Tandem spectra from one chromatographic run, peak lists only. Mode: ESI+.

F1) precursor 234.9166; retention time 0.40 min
[136.9402,100],[234.9173,24],[218.1058,5],[179.1042,3]
[136.1093,2],[152.0455,2],[101.0605,2],[175.1552,2]
[57.0728,1],[167.0738,1],[120.9657,1],[99.0766,1]

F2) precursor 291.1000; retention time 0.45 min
[291.0997,100],[184.9179,5],[274.1771,4],[144.9264,4]
[273.2641,3],[59.0628,3],[273.1813,2],[273.1444,2]
[209.1111,2],[147.1137,1],[133.0690,1],[234.1094,1]
[196.1214,1],[196.1431,1],[110.1080,1],[195.1028,1]
[95.0885,1],[164.1198,1],[89.1132,1],[125.0978,1]
[256.1970,1],[221.1499,1]

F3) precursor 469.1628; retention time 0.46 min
[469.1584,100],[409.1656,19],[452.1655,15],[409.1453,7]
[434.2872,2],[331.1281,2],[452.2267,2],[332.1265,2]
[396.1068,2],[410.1679,2],[451.1604,1],[433.3200,1]
[284.1828,1],[219.1730,1],[371.2015,1],[434.1510,1]
[189.0528,1],[416.2714,1],[410.1558,1],[177.1147,1]
[395.1029,1],[388.2038,1]

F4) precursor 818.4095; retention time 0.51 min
[415.2115,100],[432.2381,46],[387.1803,34],[818.4108,30]
[404.2065,20],[119.0855,10],[281.1385,5],[135.0805,3]
[267.1214,2],[295.1175,2],[397.2007,1],[105.0703,1]

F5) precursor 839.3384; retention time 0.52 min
[453.1659,100],[425.1354,39],[839.3384,15]

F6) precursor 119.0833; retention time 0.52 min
[119.0868,100],[91.0537,27],[77.0396,17],[65.0421,9]
[115.0527,9],[102.0907,8],[78.0488,8],[104.0611,6]
[103.0570,6],[115.0609,5],[51.0257,5],[117.0674,4]
[60.0479,4],[59.0538,3],[117.0746,3],[59.0729,2]
[79.0611,2],[79.0516,1],[93.0729,1]

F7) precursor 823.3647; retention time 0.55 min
[437.1935,100],[823.3666,29],[409.1625,23]

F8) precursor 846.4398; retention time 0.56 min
[415.2104,100],[432.2371,52],[846.4391,18],[281.1388,15]
[119.0856,14],[135.0806,7],[397.2017,6],[295.1183,5]
[413.8915,2],[147.0649,1],[430.8619,1],[133.0646,1]

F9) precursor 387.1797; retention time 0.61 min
[387.1851,100],[105.0705,78],[331.1291,26],[121.0647,16]
[175.0153,7],[267.1226,6],[93.0704,3],[275.0662,3]
[147.0654,3],[119.0497,3],[129.0552,3],[281.1010,3]
[133.0636,3],[369.1687,2],[201.1267,2],[79.0553,2]
[231.0764,2],[111.0435,2],[103.0533,2],[69.0347,2]
[77.0390,1],[327.0789,1]

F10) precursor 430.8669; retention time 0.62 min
[133.0640,100],[297.1331,94],[279.1223,26],[414.1898,13]
[119.0864,11],[415.2112,11],[395.2866,8],[396.1864,8]
[413.3049,8],[367.2964,7],[413.1940,7],[151.0739,5]
[280.1316,5],[105.0723,5],[311.1927,4],[135.0804,4]
[147.0643,3],[377.2782,3],[120.0868,2],[121.0657,2]
[111.0445,2],[261.1137,2]

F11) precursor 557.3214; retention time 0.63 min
[143.1169,100],[557.3219,38],[143.1541,32],[497.2020,9]
[437.1903,3],[363.1246,2],[84.0816,2],[143.0834,2]
[101.1088,2],[415.2073,1],[142.0926,1]

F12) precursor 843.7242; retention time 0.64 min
[453.1725,100],[437.1801,52],[429.2388,46],[428.2830,40]
[415.2034,21],[454.1726,17],[437.1983,16],[429.3135,14]
[416.2241,13],[437.2101,12],[429.2008,12],[429.2885,12]
[456.1660,8],[429.3239,8],[428.3021,8],[429.2724,4]

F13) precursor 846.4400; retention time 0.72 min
[415.2102,100],[432.2368,36],[846.4390,13],[119.0857,12]
[281.1388,12],[135.0805,5],[397.2014,4],[295.1179,4]
[413.8922,1]

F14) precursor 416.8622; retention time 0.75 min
[119.0858,100],[120.0892,63],[135.0805,14],[121.0924,14]
[136.0844,9],[282.1429,4],[283.1451,4],[107.0867,3]
[133.0645,3],[137.0864,3],[91.0553,3],[399.2053,3]
[108.0888,2],[296.1205,2],[117.0705,2],[281.1355,2]
[134.0676,2],[129.0541,2],[147.0667,1],[297.1213,1]
[92.0576,1],[118.0740,1]

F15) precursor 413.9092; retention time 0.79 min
[397.2004,100],[119.0858,66],[263.1274,30],[135.0802,16]
[133.0647,9],[207.1008,5],[107.0860,5],[129.0544,3]
[217.1223,3],[247.1310,3],[199.1109,3],[157.1001,2]
[159.1153,2],[88.1134,2],[171.1160,2],[187.1119,1]
[134.0675,1],[280.1255,1],[313.1168,1],[279.1194,1]
[173.0985,1],[83.0509,1]

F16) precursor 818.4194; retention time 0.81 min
[387.1910,100],[415.2103,50],[818.4206,44],[404.2151,29]
[432.2373,18],[331.1286,9],[416.2136,6],[251.1288,6]
[417.2169,5],[801.3895,5],[119.0862,4],[386.2044,4]
[403.2319,3],[281.1387,3],[252.1277,2],[433.2416,2]
[402.2300,2],[404.2728,2],[434.2366,2],[385.2034,2]
[133.0645,2],[135.0807,1]

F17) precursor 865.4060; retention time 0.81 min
[451.2083,100],[865.4074,41],[437.1924,21],[453.1650,5]
[451.1498,2]

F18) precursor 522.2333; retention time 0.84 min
[449.1481,100],[393.0858,40],[522.2364,22],[337.0226,10]
[505.2129,8],[437.1938,5],[260.9926,5],[385.1620,1]
[466.1836,1],[460.1784,1]

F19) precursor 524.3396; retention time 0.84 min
[451.1633,100],[395.0990,16],[524.3358,11],[331.1305,10]
[433.1524,9],[387.1917,8],[507.2260,8],[377.0889,5]
[88.1119,5],[450.1508,2],[339.0407,1],[321.0268,1]
[175.0137,1]

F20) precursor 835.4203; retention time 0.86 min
[421.2159,100],[835.4150,65],[437.1927,49],[287.1444,3]
[420.1854,3],[421.1651,2],[419.1835,2],[420.2168,2]

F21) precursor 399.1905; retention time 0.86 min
[343.1311,100],[287.0692,25],[119.0848,19],[227.0442,11]
[299.1644,9],[338.9733,9],[175.0144,6],[283.1101,5]
[83.0496,4],[199.0732,4],[235.1481,4],[120.0882,3]
[381.3058,2],[269.1278,2],[147.1172,2],[121.0939,2]
[243.0776,2],[256.9652,2],[117.0650,2],[255.1962,2]
[133.0611,2],[321.2107,1]

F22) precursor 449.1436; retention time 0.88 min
[449.1469,100],[393.0871,79],[337.0223,34],[260.9916,10]
[432.2120,4],[147.1185,2],[163.0161,2],[151.0149,2]
[413.3486,2],[315.1108,1],[141.0690,1],[431.3091,1]
[431.3296,1],[413.3099,1],[222.1398,1]

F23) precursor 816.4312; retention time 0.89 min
[415.2119,100],[251.1274,49],[385.2010,36],[432.2381,36]
[816.4272,33],[402.2279,28],[119.0858,12],[133.0649,10]
[419.1821,8],[281.1384,7],[474.2885,7],[420.1823,4]
[439.2567,3],[457.2656,2],[263.1236,2],[135.0808,2]
[261.1064,2],[397.1899,1],[367.1902,1],[399.1981,1]
[235.1392,1],[339.1910,1]

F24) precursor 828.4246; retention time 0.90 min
[397.2001,100],[414.2256,97],[828.4320,49],[415.2115,47]
[432.2371,29],[263.1266,15],[119.0847,15],[437.1928,9]
[438.1916,8],[247.1361,3],[281.1364,3],[460.2670,2]
[199.1110,2],[207.0985,2],[430.2522,2],[413.2599,2]
[135.0791,2],[414.2773,1],[133.0643,1]

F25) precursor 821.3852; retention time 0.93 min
[437.1938,100],[407.1835,98],[821.3840,57],[479.2405,4]
[453.1689,3],[423.1560,1]

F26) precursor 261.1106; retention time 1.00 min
[261.1135,100],[98.9752,41],[99.9789,16],[140.0013,16]
[160.0329,13],[205.1208,13],[201.0644,12],[159.0313,10]
[159.0786,10],[160.0002,9],[133.0629,8],[243.1773,7]
[177.0759,7],[158.9992,5],[111.0427,5],[141.0047,5]
[200.0253,5],[88.1159,4],[201.2014,4],[143.0843,4]
[173.1357,3],[169.1030,3]

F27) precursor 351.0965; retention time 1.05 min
[351.0969,100],[319.2240,21],[277.0856,13],[133.0681,11]
[259.0762,7],[193.0667,6],[197.1250,6],[333.2786,4]
[196.1420,3],[291.2064,3],[119.0843,3],[264.2404,3]
[165.0676,3],[127.0853,2],[251.1357,2],[250.1525,2]
[131.0883,2],[222.1257,2],[201.1232,2],[85.0393,2]
[99.0962,2],[167.1495,2]

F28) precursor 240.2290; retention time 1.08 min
[158.1553,100],[127.0859,62],[85.0407,40],[198.1231,14]
[198.0896,13],[180.9798,13],[83.0868,12],[55.0571,12]
[123.1132,11],[153.1036,8],[157.9714,7],[105.0349,7]
[223.1176,6],[149.0193,6],[113.0667,6],[81.0724,6]
[223.2021,6],[67.0611,6],[139.0807,5],[84.0817,5]
[181.0956,5],[73.0317,5]

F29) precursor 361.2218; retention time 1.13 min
[301.1426,100],[185.0804,73],[259.1509,57],[129.0174,46]
[240.9872,26],[164.0779,19],[344.2504,14],[88.1148,11]
[163.0787,11],[105.0350,9],[111.0094,9],[302.1470,8]
[139.0061,8],[343.3191,7],[281.2254,6],[59.0617,6]
[344.1499,5],[278.1416,5],[214.9586,4],[106.0362,4]
[157.0161,4],[344.2245,4]

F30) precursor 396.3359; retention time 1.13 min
[379.3039,100],[239.1478,45],[133.0855,13],[89.0596,10]
[88.1138,7],[337.2050,5],[378.3445,5],[354.1821,4]
[343.2628,4],[333.2756,3],[100.1113,3],[361.2849,3]
[71.0882,2],[118.0848,2],[207.1336,2],[337.2178,2]
[335.2147,2],[185.1901,2],[177.1082,2],[177.1141,2]
[273.2426,2],[132.0676,2]

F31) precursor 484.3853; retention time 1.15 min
[484.3851,100],[88.1133,67],[467.3654,64],[431.3471,21]
[449.3629,19],[403.3482,13],[413.3414,10],[327.1980,8]
[421.3684,7],[89.0604,6],[133.0872,6],[88.0774,4]
[291.2368,4],[355.2410,4],[273.2444,3],[119.0852,3]
[389.3355,3],[186.0771,3],[449.3252,2],[184.0724,2]
[397.2051,2],[395.3249,2]

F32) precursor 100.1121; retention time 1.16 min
[55.0569,100],[100.1140,97],[83.0873,93],[58.0671,6]
[53.0459,3],[59.0647,2],[53.0386,2]

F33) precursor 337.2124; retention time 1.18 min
[337.2151,100],[59.0626,70],[133.0650,23],[159.1219,21]
[254.1483,11],[319.2595,10],[279.0930,10],[187.1138,9]
[250.2137,8],[249.1365,6],[119.0853,6],[166.0981,4]
[295.2187,4],[295.1766,4],[211.1602,3],[127.0874,3]
[319.2182,3],[84.0832,2],[212.1454,2],[169.1057,2]
[144.0936,2],[309.2943,2]

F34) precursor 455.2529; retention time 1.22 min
[455.2500,100],[59.0628,35],[119.0848,10],[419.3495,6]
[414.2691,6],[401.3408,4],[377.3461,3],[397.1939,3]
[419.3744,2],[279.1114,2],[397.2263,2],[395.1306,2]
[391.3577,2],[437.3608,2],[283.1744,2],[102.1296,2]
[373.3456,2],[367.3647,2],[88.1116,2],[395.3564,1]
[133.0674,1],[335.1866,1]

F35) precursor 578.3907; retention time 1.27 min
[520.3387,100],[578.3902,18],[184.0725,11],[502.3263,6]
[451.1628,3],[104.1073,2],[561.2754,2]

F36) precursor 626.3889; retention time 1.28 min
[568.3377,100],[626.3961,35],[184.0722,6],[550.3226,5]
[461.2076,5],[544.3281,5],[591.4604,4],[564.3036,4]
[503.1861,4],[113.0949,3],[485.2570,3],[566.5320,3]
[543.3030,2],[564.2299,2],[573.4499,2],[609.4575,2]
[527.3010,2],[609.3236,1],[566.5153,1],[104.1054,1]
[566.3036,1],[542.3317,1]

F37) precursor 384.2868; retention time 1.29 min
[88.1135,100],[384.2853,60],[349.3050,10],[133.0659,8]
[250.1158,7],[297.2180,6],[59.0632,6],[331.2986,5]
[102.1258,4],[367.3250,4],[349.2730,4],[326.2898,4]
[171.1184,3],[167.1450,3],[367.2714,3],[367.2805,3]
[149.1258,3],[147.1126,3],[143.1058,3],[123.1178,3]
[367.1910,2],[205.1181,2]

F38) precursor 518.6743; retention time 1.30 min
[459.2498,100],[313.2694,45],[88.1132,36],[415.2060,24]
[146.9818,20],[455.1916,18],[474.8876,9],[419.3170,7]
[104.1042,4],[119.0880,4],[102.1274,2],[239.2317,2]

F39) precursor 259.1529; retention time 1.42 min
[158.0127,100],[129.0203,50],[185.0790,42],[98.9750,30]
[199.1355,24],[111.0074,17],[165.1214,11],[242.1298,10]
[242.1423,10],[242.2001,10],[57.0745,10],[206.2111,10]
[200.1376,9],[216.1612,7],[209.1961,6],[201.1362,6]
[144.0833,5],[142.0860,5],[69.0005,4],[59.0625,3]
[199.1664,3],[158.0840,3]

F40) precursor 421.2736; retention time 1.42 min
[404.2351,100],[330.1628,81],[185.0804,63],[129.0177,55]
[186.0837,48],[362.2256,41],[260.1572,40],[139.0018,35]
[157.0126,34],[274.0999,28],[329.1585,23],[217.0338,23]
[130.0206,20],[259.1541,20],[273.0964,18],[140.0053,16]
[213.0750,15],[158.0159,15],[218.0372,15],[214.0778,14]
[270.1417,11],[111.0072,9]

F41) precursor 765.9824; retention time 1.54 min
[518.3195,100],[765.9834,25],[459.2475,20],[104.1072,2]
[519.3317,2],[516.6680,1],[313.2708,1]

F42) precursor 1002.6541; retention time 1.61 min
[1002.6550,100],[991.6718,24],[518.3171,10],[496.3388,6]
[534.2924,2],[519.3203,1],[459.2454,1],[497.3383,1]
[910.5519,1],[104.1075,1],[544.3273,1],[599.4435,1]
[522.3529,1],[999.4813,1],[992.7017,1]

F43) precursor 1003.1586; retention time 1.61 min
[1003.1589,100],[992.6816,12],[991.6704,11],[518.3181,6]
[496.3397,4],[497.3389,1],[459.2538,1],[993.6806,1]
[104.1098,1],[510.3540,1],[519.3242,1],[460.2541,1]
[755.4932,1],[910.5649,1]

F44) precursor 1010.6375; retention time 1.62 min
[1010.6436,100],[518.3231,13],[544.3350,4],[811.4874,2]
[496.3425,2],[762.9717,2],[926.5095,1],[534.2841,1]
[459.2438,1],[104.1078,1],[1007.4153,1],[519.3214,1]
[497.3361,1],[545.3446,1],[811.5201,1],[485.2654,1]
[950.4147,1],[520.3211,1],[991.6868,1]

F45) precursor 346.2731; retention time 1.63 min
[346.2735,100],[329.0041,35],[98.9841,15],[252.9959,12]
[174.9928,9],[329.0794,6],[251.0017,5],[176.9913,5]
[329.2357,5],[311.2408,4],[311.2640,4],[88.1149,2]
[329.2660,2],[311.1918,2],[195.1237,1],[173.1227,1]
[302.0196,1],[157.1025,1],[117.0716,1],[147.1152,1]
[93.0709,1],[250.9840,1]

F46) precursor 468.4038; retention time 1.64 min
[283.1752,100],[451.3624,35],[133.0860,22],[89.0609,14]
[177.1119,13],[239.1489,4],[195.1225,3],[221.1371,2]
[265.1642,1]

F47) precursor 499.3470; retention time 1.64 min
[499.3487,100],[457.1501,30],[481.3389,8],[184.0723,8]
[186.0783,8],[185.0752,4],[250.9850,4],[104.1081,3]
[496.3545,2],[187.0790,2],[497.7540,1],[105.1121,1]
[393.1825,1],[464.3762,1],[86.0960,1],[482.3609,1]
[479.3325,1],[446.3770,1],[125.0025,1],[314.2818,1]

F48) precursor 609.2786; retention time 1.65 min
[522.3538,100],[609.2813,18],[184.0730,10],[504.3435,6]
[549.2636,4],[104.1096,3],[493.2400,2],[574.4635,2]
[520.6901,1],[592.4677,1],[478.3153,1],[551.3348,1]
[367.1967,1],[573.4486,1]

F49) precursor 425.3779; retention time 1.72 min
[239.1488,100],[408.3407,90],[240.1526,85],[133.0861,28]
[89.0608,20],[134.0893,11],[177.1113,7],[90.0643,5]
[151.0956,4],[178.1154,4],[195.1230,3],[365.1897,3]
[408.2598,3],[407.3390,3],[196.1238,2],[152.0997,1]
[291.1607,1]

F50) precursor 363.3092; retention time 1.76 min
[195.1196,100],[303.2140,70],[363.3058,67],[89.0605,26]
[281.1833,24],[321.1647,17],[260.9530,12],[321.1799,11]
[328.2621,10],[280.1122,8],[197.0993,8],[242.9888,7]
[133.0893,7],[280.1638,7],[264.1300,6],[251.0554,6]
[163.1107,5],[126.0531,4],[263.1496,4],[251.0386,4]
[197.1436,3],[84.0849,3]

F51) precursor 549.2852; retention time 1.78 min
[549.2833,100],[437.1919,12],[59.0628,7],[184.0719,3]
[489.1592,1],[185.0814,1],[531.3730,1],[532.2081,1]
[119.0858,1],[133.0658,1],[435.1581,1],[490.2430,1]
[429.1890,1],[303.1229,1],[228.9962,1],[531.2643,1]
[531.2968,1]

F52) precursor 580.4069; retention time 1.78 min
[522.3547,100],[580.4029,19],[184.0726,10],[504.3472,5]
[104.1077,2]

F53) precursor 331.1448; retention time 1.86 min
[235.1472,100],[220.1240,86],[331.1435,24],[314.1463,12]
[313.1335,9],[149.0234,9],[205.1009,8],[223.1509,5]
[98.9844,5],[91.0572,5],[150.0241,4],[219.1103,4]
[281.1102,4],[206.0893,3],[299.1176,2],[92.0593,2]
[176.9904,2],[252.9942,2],[225.0676,2],[205.0854,2]
[237.1639,2],[190.0787,2]

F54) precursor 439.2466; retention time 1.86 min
[319.1938,100],[439.2456,49],[379.2161,20],[135.0791,4]
[263.1274,4],[207.1017,4],[133.0641,2],[305.1749,2]
[159.1180,2],[320.1942,2],[199.1110,2],[161.1325,2]
[119.0838,2],[107.0862,1],[157.1007,1],[149.0966,1]

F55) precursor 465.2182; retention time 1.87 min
[235.1467,100],[331.1439,52],[465.2148,31],[237.1639,27]
[220.1257,27],[259.0122,15],[197.0723,11],[281.1087,11]
[119.0853,9],[313.1322,9],[299.1198,9],[223.1489,8]
[225.0658,6],[213.0463,5],[405.1859,5],[448.2352,4]
[345.2087,3],[129.0721,3],[195.0476,3],[131.0855,3]
[430.3328,3],[448.3463,3]

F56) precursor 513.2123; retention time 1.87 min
[457.1506,100],[513.2133,43],[495.3550,4],[184.0734,3]
[186.0768,3],[185.0747,2],[250.9804,2],[393.1774,2]
[496.4008,1]

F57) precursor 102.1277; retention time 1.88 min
[102.1294,100],[60.0479,47],[60.0844,27],[57.0736,2]
[58.0673,1],[74.0987,1],[59.9016,1],[53.0056,1]

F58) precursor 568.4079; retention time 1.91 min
[510.3542,100],[568.4068,14],[184.0731,12],[492.3426,7]
[104.1075,2]

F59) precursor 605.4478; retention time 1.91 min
[325.2116,100],[605.4399,31],[88.1125,4],[59.0663,1]
[102.1304,1],[325.2551,1],[89.1268,1]

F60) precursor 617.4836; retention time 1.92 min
[617.4778,100],[532.3369,24],[473.2630,9],[417.2625,4]
[418.2587,4],[600.4590,2],[599.4565,1],[452.2312,1]
[558.1562,1],[327.2921,1],[517.3981,1],[104.1083,1]
[133.0863,1],[499.1644,1],[557.3514,1],[178.1121,1]
[101.1102,1],[555.3324,1],[416.2544,1]

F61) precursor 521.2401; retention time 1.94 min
[504.2571,100],[465.1819,70],[448.1955,35],[259.0137,26]
[503.4105,19],[510.3521,17],[213.0502,17],[401.1963,15]
[314.1221,13],[313.1174,13],[447.1880,8],[521.2362,7]
[467.3889,7],[473.2608,7],[461.2191,5],[184.0717,4]
[195.0411,4],[492.3463,4],[409.1125,3],[172.1186,3]
[485.3827,3],[83.0526,3]

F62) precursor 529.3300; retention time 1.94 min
[529.3259,100],[492.3429,13],[104.1080,7],[329.2086,6]
[499.7949,5],[327.2951,5],[445.1958,4],[328.2042,3]
[512.4149,3],[330.2101,2],[492.2751,2],[473.1288,2]
[240.0948,2],[527.6440,2],[133.0830,2],[493.3352,2]
[136.9327,2],[309.2145,1],[236.9817,1],[222.0198,1]
[433.2112,1],[260.9236,1]

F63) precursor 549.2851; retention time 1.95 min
[532.2755,100],[119.0854,19],[59.0631,10],[184.0716,9]
[398.2055,8],[120.0891,8],[437.1931,7],[490.2407,7]
[263.1244,4],[531.3530,4],[133.0656,4],[104.1086,4]
[412.1806,3],[264.1304,3],[433.1513,3],[308.1208,3]
[504.2575,3],[493.2778,3],[307.1104,2],[531.4292,2]
[489.2321,2],[397.2045,2]

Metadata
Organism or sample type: Homo sapiens
Method: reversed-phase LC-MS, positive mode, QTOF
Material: plasma
Treatment: peak exercise
Clinical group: scleroderma with PAH
Title: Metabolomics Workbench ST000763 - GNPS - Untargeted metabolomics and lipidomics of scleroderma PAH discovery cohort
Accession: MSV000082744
